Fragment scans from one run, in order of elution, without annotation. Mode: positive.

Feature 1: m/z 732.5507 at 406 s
#mz  Abund
732.552  10000
656.040  3420
642.923  3157
621.490  3816
524.383  3289
504.746  3552
447.297  3289
336.176  3027
309.246  5132
262.162  2896

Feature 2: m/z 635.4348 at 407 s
#mz  Abund
635.435  10000
633.412  622
582.128  479
544.249  446
512.487  510
437.250  446
413.779  718
385.128  479
355.010  479
294.872  415

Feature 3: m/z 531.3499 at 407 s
#mz  Abund
531.356  10000
451.504  1061
427.006  1224
362.010  898
340.941  1266
275.197  1388
218.171  1266
189.149  939
186.987  939
163.036  1061

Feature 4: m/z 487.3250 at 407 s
#mz  Abund
487.327  10000
485.322  1240
484.290  582
456.004  557
373.328  557
353.127  709
304.972  633
277.985  684
151.075  582
99.043  734

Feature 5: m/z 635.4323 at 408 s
#mz  Abund
635.432  10000
633.430  1168
557.167  249
548.414  200
523.576  240
484.132  279
409.927  329
349.739  289
295.890  249
118.000  210

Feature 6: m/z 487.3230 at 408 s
#mz  Abund
487.324  10000
427.051  842
423.497  912
327.012  737
305.124  772
292.015  772
253.872  737
143.088  912
137.056  1053
117.092  667

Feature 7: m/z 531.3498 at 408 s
#mz  Abund
531.349  10000
529.366  845
521.910  669
490.513  951
472.927  775
459.198  775
458.266  951
456.009  775
419.413  669
220.014  845

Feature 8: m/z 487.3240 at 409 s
#mz  Abund
487.324  10000
485.305  993
469.153  1880
407.066  638
378.161  674
378.105  993
355.188  745
243.130  674
183.009  1205
87.978  674

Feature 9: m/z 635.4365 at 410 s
#mz  Abund
635.435  10000
633.425  1190
589.000  584
423.980  751
365.137  564
356.098  584
339.192  1169
287.179  501
255.001  543
109.100  605

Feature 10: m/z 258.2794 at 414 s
#mz  Abund
258.278  10000
245.020  593
240.272  751
235.026  1146
217.081  948
163.141  948

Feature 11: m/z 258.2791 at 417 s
#mz  Abund
258.279  10000
255.059  732
240.278  1111
234.067  884
233.047  707
203.025  732
197.012  1642
185.106  707
178.000  707
155.063  859

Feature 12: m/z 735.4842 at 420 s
#mz  Abund
735.485  10000
733.468  717
727.687  423
640.472  404
604.713  533
553.079  404
503.315  404
460.194  515
447.035  533
330.193  404

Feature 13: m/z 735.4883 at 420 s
#mz  Abund
735.487  10000
733.472  1256
475.564  240
402.677  302
381.224  202
262.897  271
179.113  256
116.093  225
107.079  217
86.105  356

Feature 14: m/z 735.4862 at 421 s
#mz  Abund
735.485  10000
733.478  641
726.351  189
707.458  175
677.461  202
671.539  229
601.182  189
562.367  209
488.453  182
239.156  216

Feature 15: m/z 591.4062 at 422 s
#mz  Abund
591.407  10000
589.379  939
517.344  898
448.211  1143
370.133  857
301.124  1021
287.052  1102
278.924  980
275.104  1470
237.849  857

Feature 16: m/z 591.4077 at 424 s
#mz  Abund
591.409  10000
558.719  732
497.594  860
438.449  701
349.053  764
290.987  892
257.052  860
242.902  764
199.029  701
193.157  828

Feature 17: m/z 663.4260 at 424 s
#mz  Abund
663.427  10000
661.420  693
603.394  657
592.767  657
525.451  803
436.667  1058
353.933  839
351.954  1168
276.211  693
136.063  912

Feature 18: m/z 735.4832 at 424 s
#mz  Abund
735.484  10000
677.459  273
562.883  327
555.391  426
544.046  371
317.198  415
285.894  295
271.081  262
263.163  262
203.892  349

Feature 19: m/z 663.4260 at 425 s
#mz  Abund
663.432  10000
660.406  1659
630.299  1398
554.203  1310
447.184  1266
433.113  1266
398.159  1005
355.181  1310
347.215  1005
281.934  1266

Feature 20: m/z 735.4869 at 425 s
#mz  Abund
735.491  10000
733.458  440
694.052  403
639.282  365
501.150  352
440.108  365
359.260  440
307.212  403
109.028  302
93.069  453

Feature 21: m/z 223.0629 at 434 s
#mz  Abund
223.060  6069
218.966  5000
210.096  5894
210.013  4465
208.993  5181
195.126  5181
191.003  10000
178.999  5537
139.055  5713
136.045  7144

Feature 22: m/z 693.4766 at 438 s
#mz  Abund
693.480  10000
691.516  462
691.453  1113
682.221  462
645.390  546
434.389  609
404.215  819
329.189  441
325.161  420
246.992  420

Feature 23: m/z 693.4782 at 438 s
#mz  Abund
693.476  10000
691.458  2120
690.538  326
621.896  502
585.915  427
536.079  376
515.179  527
451.693  376
451.189  376
337.834  339

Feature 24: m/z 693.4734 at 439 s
#mz  Abund
693.478  10000
691.459  3206
690.451  265
681.116  287
593.748  371
592.189  297
571.468  393
525.577  287
380.178  340
279.241  265

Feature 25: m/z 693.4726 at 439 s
#mz  Abund
693.477  10000
691.459  1879
519.258  297
450.290  382
403.261  308
329.928  297
184.175  287
177.100  287
175.125  287
133.097  297

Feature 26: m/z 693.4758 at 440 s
#mz  Abund
693.476  10000
691.466  987
646.858  410
508.437  633
417.979  596
276.207  428
255.089  391
248.915  522
241.071  503
123.113  410

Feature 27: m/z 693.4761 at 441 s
#mz  Abund
693.475  10000
691.842  530
691.485  1229
670.382  506
604.142  795
598.915  530
565.008  530
502.196  602
413.217  602
137.057  699

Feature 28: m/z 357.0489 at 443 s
#mz  Abund
357.054  10000
347.848  6875
336.259  6875
333.955  6040
324.992  10000
323.217  8960
299.955  6665
231.961  7290
218.874  6040
171.129  5835

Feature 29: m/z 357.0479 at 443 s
#mz  Abund
355.266  7446
344.176  10000
337.354  6172
332.890  7236
328.058  6597
324.983  8511
296.247  8296
202.107  7021
174.111  6382
102.068  7236

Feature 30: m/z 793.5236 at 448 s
#mz  Abund
793.526  10000
791.515  752
790.131  464
745.021  496
644.797  432
604.630  512
511.168  560
381.192  672
345.161  512
174.050  448

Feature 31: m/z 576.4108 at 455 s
#mz  Abund
576.417  10000
560.390  1758
559.386  3030
277.213  3940
233.188  4121
179.134  1879
177.113  3455
165.105  2303
133.086  2969
89.065  1818

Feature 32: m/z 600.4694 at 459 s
#mz  Abund
600.472  7681
598.354  2927
585.450  2927
583.449  3416
508.810  3171
477.188  3171
448.216  4023
426.905  2927
175.129  10000
117.090  5854

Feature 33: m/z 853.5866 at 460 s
#mz  Abund
853.589  10000
849.630  439
809.006  498
808.016  586
807.978  600
504.286  410
419.184  542
246.988  410
178.990  571
95.082  395

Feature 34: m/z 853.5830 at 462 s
#mz  Abund
853.586  10000
850.631  273
849.636  357
849.552  227
832.601  221
808.009  837
437.218  195
395.217  201
233.172  240
176.135  285

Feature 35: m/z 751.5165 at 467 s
#mz  Abund
751.514  10000
749.556  757
749.503  1554
747.557  544
395.133  446
332.285  544
315.187  466
252.909  466
197.007  699
139.118  699

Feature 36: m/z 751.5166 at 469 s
#mz  Abund
751.515  10000
749.490  1135
602.987  568
590.063  502
558.191  502
555.070  524
461.177  590
313.275  633
235.127  502
175.130  568

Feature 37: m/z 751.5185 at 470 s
#mz  Abund
751.520  10000
749.501  899
748.562  1144
623.657  654
399.191  599
391.146  599
342.008  817
276.857  790
267.166  1144
113.096  654

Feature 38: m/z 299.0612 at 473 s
#mz  Abund
299.061  10000
285.024  1497
283.030  3357
281.052  2227
266.023  803
241.142  949
228.994  730
225.038  912
167.074  1022
82.070  876

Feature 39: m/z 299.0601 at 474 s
#mz  Abund
299.061  10000
283.031  1055
267.014  727
225.044  917
209.010  761
205.016  605
175.142  605
161.130  623
161.036  640
127.114  605

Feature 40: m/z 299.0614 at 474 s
#mz  Abund
299.061  10000
284.030  970
283.019  839
282.057  970
281.050  691
275.154  707
266.995  625
263.123  576
193.087  658
178.097  559

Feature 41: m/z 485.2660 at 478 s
#mz  Abund
485.267  10000
445.077  1810
445.010  1250
427.004  1379
415.662  1552
409.193  1250
342.994  1337
337.271  1164
148.991  2715
85.066  1250

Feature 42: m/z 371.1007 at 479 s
#mz  Abund
371.098  1418
357.068  2886
356.068  2512
355.070  10000
299.063  1567
285.046  1368
285.008  4924
268.979  1592
266.999  1517
91.050  1393

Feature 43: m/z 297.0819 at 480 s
#mz  Abund
284.028  3625
283.034  9824
281.051  10000
266.998  5322
265.025  3215
248.989  4912
229.001  2456
225.042  5381
209.011  2573
169.121  3508

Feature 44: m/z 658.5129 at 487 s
#mz  Abund
658.505  9810
643.237  5771
541.004  5000
451.208  5576
311.096  6152
219.090  4231
175.133  4424
117.090  9810
101.061  10000
97.023  4807

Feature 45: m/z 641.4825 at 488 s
#mz  Abund
639.404  10000
610.358  1003
292.222  1003
233.175  1003
159.141  1685
155.068  1147
135.106  1039
117.088  4194
115.074  1505
101.086  1039

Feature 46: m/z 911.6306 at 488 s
#mz  Abund
911.628  10000
629.266  312
580.781  299
561.354  377
516.755  351
407.304  364
384.847  481
295.103  364
255.031  351
199.035  428

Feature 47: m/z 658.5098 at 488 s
#mz  Abund
614.228  8886
480.870  6385
438.212  6945
435.160  6665
402.153  8886
386.182  7219
270.162  10000
227.114  8886
175.141  6945
117.091  7219

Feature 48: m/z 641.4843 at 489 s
#mz  Abund
639.408  10000
639.342  1163
419.219  912
355.234  912
293.231  944
233.172  1383
178.152  1006
175.131  3049
145.125  1226
117.090  2957

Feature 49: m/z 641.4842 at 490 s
#mz  Abund
639.409  10000
581.992  729
291.216  980
277.153  729
239.030  706
233.167  1161
175.132  1959
159.141  729
157.125  775
117.090  1709

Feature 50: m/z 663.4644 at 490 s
#mz  Abund
663.468  10000
496.165  316
431.234  474
428.685  316
401.215  303
347.153  382
285.012  342
251.118  303
242.980  316
85.099  290

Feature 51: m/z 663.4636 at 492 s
#mz  Abund
663.467  10000
659.462  718
656.799  659
625.444  659
594.068  839
566.234  688
511.079  748
367.023  1018
341.237  808
181.026  778

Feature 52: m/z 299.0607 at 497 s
#mz  Abund
299.062  10000
283.027  2693
270.172  1232
266.007  945
257.247  888
253.026  802
247.052  831
223.964  802
193.134  1003
123.116  774

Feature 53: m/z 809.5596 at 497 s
#mz  Abund
809.558  10000
807.562  1702
807.522  627
806.633  657
570.147  776
566.986  657
363.254  597
313.211  627
239.173  687
149.073  627

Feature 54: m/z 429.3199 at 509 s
#mz  Abund
429.319  10000
425.941  1116
424.248  677
421.275  996
369.243  1036
310.185  478
284.128  1355
267.237  717
204.093  717
147.081  677

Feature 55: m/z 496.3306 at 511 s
#mz  Abund
496.333  10000
493.325  1627
431.179  1292
393.244  861
313.280  861
233.129  1053
224.947  718
184.131  909
175.132  1388
147.109  1962

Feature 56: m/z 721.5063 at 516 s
#mz  Abund
721.507  10000
719.480  411
663.478  311
629.265  291
496.546  240
346.135  251
345.107  271
283.175  240
214.046  220
163.114  251

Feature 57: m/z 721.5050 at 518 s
#mz  Abund
721.508  10000
647.578  183
499.336  213
284.269  221
255.156  221
228.894  206
146.095  229
117.092  198
115.965  183
81.034  183

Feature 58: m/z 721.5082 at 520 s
#mz  Abund
721.505  10000
719.485  588
718.473  1046
678.098  632
544.359  719
448.825  697
365.224  893
347.146  654
339.201  676
254.138  545

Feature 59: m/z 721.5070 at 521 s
#mz  Abund
721.503  10000
719.498  547
718.432  508
433.003  566
408.827  527
351.954  469
300.302  488
234.176  586
220.025  488
142.025  410

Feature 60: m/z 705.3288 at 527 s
#mz  Abund
609.269  2654
608.263  10000
536.241  1615
535.218  1808
504.221  1115
432.192  1346
382.194  1270
227.153  1423
225.894  1692
180.959  1230

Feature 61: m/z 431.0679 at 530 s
#mz  Abund
431.067  686
417.036  665
416.036  3032
415.036  10000
346.969  1383
345.972  2004
344.980  3601
326.965  1083
311.293  1865
91.056  879

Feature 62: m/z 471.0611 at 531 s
#mz  Abund
471.060  10000
415.035  2576
395.066  909
313.025  1465
249.041  1111
227.232  1364
158.928  1262
140.896  1313
133.100  1262
99.077  1515

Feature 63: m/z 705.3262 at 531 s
#mz  Abund
609.268  3289
608.265  10000
580.273  839
549.248  1259
535.229  1281
518.195  861
476.201  839
475.220  949
432.184  751
211.129  706

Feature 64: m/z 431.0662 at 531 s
#mz  Abund
418.039  1234
417.036  8511
416.038  6929
415.034  10000
345.013  1234
344.973  6299
326.962  3291
312.291  2025
311.289  4272
91.057  3101

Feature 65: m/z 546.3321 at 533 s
#mz  Abund
509.272  3118
488.300  1220
487.299  9966
432.237  1763
431.235  3086
376.180  2000
375.171  10000
319.107  1593
264.049  1526
263.045  5796

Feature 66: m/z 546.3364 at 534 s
#mz  Abund
509.273  1798
488.297  2350
487.299  7578
487.257  1031
431.233  5659
377.180  935
376.174  2590
375.171  10000
319.108  3740
263.048  3765

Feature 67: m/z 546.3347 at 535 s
#mz  Abund
509.274  3538
488.297  4512
487.296  9717
432.232  1788
431.240  5693
376.174  2114
375.172  10000
319.109  5449
264.060  1830
263.044  2966

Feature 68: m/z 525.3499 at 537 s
#mz  Abund
525.355  10000
523.840  944
487.302  987
459.693  1202
375.179  2318
350.842  987
319.107  1030
286.018  1202
277.141  1202
145.004  1459

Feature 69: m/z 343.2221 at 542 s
#mz  Abund
343.225  10000
341.213  787
307.268  426
302.023  1147
257.100  426
211.065  656
191.054  492
173.991  721
163.075  623

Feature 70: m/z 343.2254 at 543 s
#mz  Abund
343.225  10000
338.953  730
315.099  446
310.096  771
292.187  527
281.072  710
259.129  588
227.020  527
183.079  710
166.095  710

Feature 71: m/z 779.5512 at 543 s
#mz  Abund
779.547  10000
777.532  1038
648.164  456
605.141  440
447.310  566
437.207  440
428.771  487
427.277  424
303.187  393
254.006  409

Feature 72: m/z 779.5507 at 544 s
#mz  Abund
779.546  10000
777.520  293
775.601  293
773.511  283
766.543  265
693.129  293
537.236  293
338.017  320
245.986  329
117.083  256

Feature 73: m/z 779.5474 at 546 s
#mz  Abund
779.553  10000
777.522  302
775.600  313
774.534  261
679.839  271
639.645  282
541.205  302
493.414  365
351.258  271
337.101  344

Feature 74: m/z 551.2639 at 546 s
#mz  Abund
551.267  10000
534.296  722
533.268  1174
533.220  745
463.220  903
460.244  1265
449.241  858
435.209  767
431.186  767
406.176  745

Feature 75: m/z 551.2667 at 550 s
#mz  Abund
551.263  10000
549.252  1250
549.220  666
533.252  1711
463.212  1100
435.224  883
422.245  707
421.200  1793
407.221  788
392.207  761

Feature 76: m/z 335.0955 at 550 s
#mz  Abund
335.095  10000
333.274  616
294.985  939
271.333  850
226.045  792
214.982  645
193.066  821
191.986  762
176.024  616
157.025  733

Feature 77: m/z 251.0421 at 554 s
#mz  Abund
251.041  10000
226.038  823
226.000  736
224.987  909
211.016  1082
177.026  952
169.037  1212
165.980  909
158.919  866
75.025  1039

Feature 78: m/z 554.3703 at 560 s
#mz  Abund
554.369  10000
551.634  727
551.356  934
515.013  934
461.179  831
448.870  900
291.226  692
236.957  761
225.051  796
150.023  1038

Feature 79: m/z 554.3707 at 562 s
#mz  Abund
554.372  10000
551.859  2238
551.444  1818
551.271  2866
512.251  1748
441.532  1818
416.084  1888
317.208  1888
175.987  1748
175.135  1609

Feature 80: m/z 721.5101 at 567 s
#mz  Abund
721.510  10000
560.534  590
544.215  660
417.186  590
415.160  684
281.171  873
248.166  637
207.141  590
143.089  755
109.064  613

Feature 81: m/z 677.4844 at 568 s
#mz  Abund
677.481  10000
578.847  534
551.286  390
478.146  431
472.914  452
465.036  349
461.247  349
333.825  452
262.074  534
259.201  452

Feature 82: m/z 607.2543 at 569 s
#mz  Abund
607.259  10000
552.259  930
551.260  635
548.242  1550
547.228  1814
516.229  620
501.250  543
500.767  682
476.222  744
475.209  822

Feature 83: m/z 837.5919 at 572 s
#mz  Abund
837.592  10000
834.650  533
730.834  533
686.447  558
587.805  888
559.720  609
552.907  584
392.001  533
349.224  609
310.081  762

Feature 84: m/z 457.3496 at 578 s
#mz  Abund
457.355  10000
428.822  646
294.085  1521
290.133  532

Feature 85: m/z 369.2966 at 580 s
#mz  Abund
369.297  10000
367.293  983
360.100  772
352.903  842
324.325  1158
268.984  842
251.814  842
226.036  1299
225.040  2175
178.009  983

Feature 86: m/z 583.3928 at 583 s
#mz  Abund
583.394  10000
581.373  1133
580.888  1666
349.192  1033
301.902  833
299.177  1100
215.149  967
161.024  833
159.131  900
117.063  1166

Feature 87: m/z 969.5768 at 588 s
#mz  Abund
969.579  10000
966.577  887
807.531  1720
713.307  833
509.240  941
486.799  860
425.304  645
314.261  645
287.040  941
119.079  806

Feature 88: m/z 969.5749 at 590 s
#mz  Abund
969.578  10000
858.480  383
807.537  425
713.365  794
713.321  1390
659.353  482
314.253  454
269.101  383
178.895  383
80.948  411

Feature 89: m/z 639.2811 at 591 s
#mz  Abund
639.279  10000
637.267  1285
637.124  3572
636.128  1171
566.252  1171
538.258  2257
521.256  1086
466.228  1086
451.222  1115
299.152  1257

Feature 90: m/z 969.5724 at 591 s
#mz  Abund
969.574  10000
714.353  1224
713.342  1021
682.552  1266
659.348  1510
364.214  1224
350.214  980
329.179  1021
217.977  1306
97.023  1346

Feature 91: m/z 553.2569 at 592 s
#mz  Abund
553.258  10000
551.257  518
547.332  358
537.002  690
527.996  419
503.966  419
421.985  382
419.181  580
354.221  358
175.149  468

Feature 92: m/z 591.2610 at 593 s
#mz  Abund
591.261  10000
589.256  482
575.251  482
532.230  600
531.247  504
488.255  493
487.245  1232
485.227  782
473.230  1104
458.230  482

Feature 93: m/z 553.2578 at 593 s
#mz  Abund
553.262  10000
551.137  759
550.628  759
509.274  918
454.911  823
398.227  633
354.287  696
263.119  791
193.854  696
130.075  823

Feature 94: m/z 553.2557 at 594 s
#mz  Abund
553.258  10000
514.267  904
462.718  649
453.961  649
419.174  1158
385.225  791
283.036  678
215.146  734
204.893  989
136.119  621

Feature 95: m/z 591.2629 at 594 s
#mz  Abund
591.261  10000
575.269  405
532.241  530
531.229  530
489.254  521
488.243  434
487.253  396
473.227  424
459.264  415
244.089  376

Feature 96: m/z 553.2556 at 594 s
#mz  Abund
553.254  10000
544.503  1037
492.674  1171
433.016  836
420.191  870
379.196  703
329.197  836
313.205  736
245.935  703
136.009  903

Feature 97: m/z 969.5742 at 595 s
#mz  Abund
969.581  10000
967.618  795
907.385  517
717.094  517
486.720  557
405.138  756
347.091  636
314.278  576
313.280  636
269.181  676

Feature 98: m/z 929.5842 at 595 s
#mz  Abund
588.473  2037
587.431  1620
582.771  1713
561.399  2084
508.401  3657
507.402  10000
413.213  1666
313.267  7271
109.101  2084
95.049  1528

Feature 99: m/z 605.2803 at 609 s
#mz  Abund
605.273  10000
595.922  896
533.254  1936
531.240  1214
487.247  1069
444.175  925
433.205  1156
430.190  983
155.095  867
113.059  896

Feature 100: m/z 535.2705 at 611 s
#mz  Abund
535.271  10000
533.161  1687
507.278  1378
447.207  2161
434.247  1378
433.204  2346
420.229  1378
419.213  1399
405.208  1235
391.186  1276

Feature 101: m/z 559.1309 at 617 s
#mz  Abund
559.132  10000
373.103  314
358.060  299
357.073  569
357.032  359
356.064  419
301.064  539
284.183  299
244.161  524
194.090  329

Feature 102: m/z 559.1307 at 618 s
#mz  Abund
559.131  10000
374.093  137
373.102  535
372.102  136
371.102  155
357.072  395
301.062  129
226.043  186
225.046  170
223.062  175

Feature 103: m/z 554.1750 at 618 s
#mz  Abund
373.100  2380
371.101  10000
357.070  2368
355.070  7080
300.060  4299
299.061  8545
285.010  5249
226.046  2534
225.044  8428
223.063  9062

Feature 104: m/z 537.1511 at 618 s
#mz  Abund
372.101  3208
371.100  9917
357.067  2295
356.069  3828
355.069  10000
299.063  6133
286.008  1985
285.007  6162
225.043  6538
223.063  6436

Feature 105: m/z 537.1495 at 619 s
#mz  Abund
372.102  3752
371.101  9512
356.070  4241
355.069  10000
300.062  2126
299.061  7104
285.009  6641
266.998  2489
225.043  6333
223.063  5977

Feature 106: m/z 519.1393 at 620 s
#mz  Abund
503.106  2338
301.067  4817
300.062  3521
299.063  10000
283.043  1943
281.053  2000
239.093  2113
167.049  3042
149.044  3042
147.066  2057

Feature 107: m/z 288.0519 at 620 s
#mz  Abund
288.055  4021
272.035  2886
253.016  2783
248.961  3093
243.007  2991
225.042  10000
224.988  3093
222.006  2474
171.041  3196
151.023  2578

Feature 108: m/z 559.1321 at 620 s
#mz  Abund
559.132  10000
374.097  197
373.100  514
372.105  150
371.104  107
357.068  187
301.058  141
225.062  175
224.065  134
223.064  219

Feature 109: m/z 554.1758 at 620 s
#mz  Abund
373.101  1609
372.107  3083
371.101  10000
356.066  2605
355.071  5303
300.062  2390
299.062  5527
285.010  3044
225.044  6611
223.062  7954

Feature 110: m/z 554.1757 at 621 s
#mz  Abund
373.099  3489
372.104  3022
371.103  8525
356.079  2598
355.071  7324
299.062  10000
285.016  3567
225.046  3953
224.061  2598
223.062  8838

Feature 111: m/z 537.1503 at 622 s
#mz  Abund
373.109  2883
372.105  5161
371.103  10000
355.079  9351
299.063  3906
285.007  5303
283.031  2976
267.027  3115
225.046  4883
223.063  5767

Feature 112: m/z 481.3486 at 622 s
#mz  Abund
481.347  10000
438.995  792
437.185  792
418.009  828
380.810  1043
371.110  899
349.258  756
343.934  971
191.996  792
175.121  756

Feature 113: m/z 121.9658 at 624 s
#mz  Abund
121.966  10000
116.002  909
92.046  909

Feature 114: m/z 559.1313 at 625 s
#mz  Abund
559.131  10000
471.930  439
462.164  580
374.102  861
314.669  492
282.097  703
225.036  439
190.983  492
181.101  422
156.091  475

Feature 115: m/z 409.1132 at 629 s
#mz  Abund
409.113  10000
388.206  529
379.909  436
363.185  405
264.858  343
225.056  685
208.038  934
177.027  841

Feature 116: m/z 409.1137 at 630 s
#mz  Abund
409.115  10000
407.330  526
363.879  837
345.230  622
302.050  383
280.974  454
233.038  861
228.034  431
189.990  694
82.946  526

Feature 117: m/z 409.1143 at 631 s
#mz  Abund
409.112  10000
407.349  326
366.789  307
363.212  479
327.186  479
310.986  460
299.672  402
250.097  517
238.983  307
155.010  479

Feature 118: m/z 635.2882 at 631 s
#mz  Abund
635.282  10000
576.261  1192
575.265  5430
547.278  1390
475.203  1523
474.205  2119
447.214  1390
432.187  1821
420.233  1192
311.089  1259

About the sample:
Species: Citrus sinensis
Mass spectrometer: maXis 4G
Material: leaf
Extract: ethanol
Strain: Valencia orange
Title: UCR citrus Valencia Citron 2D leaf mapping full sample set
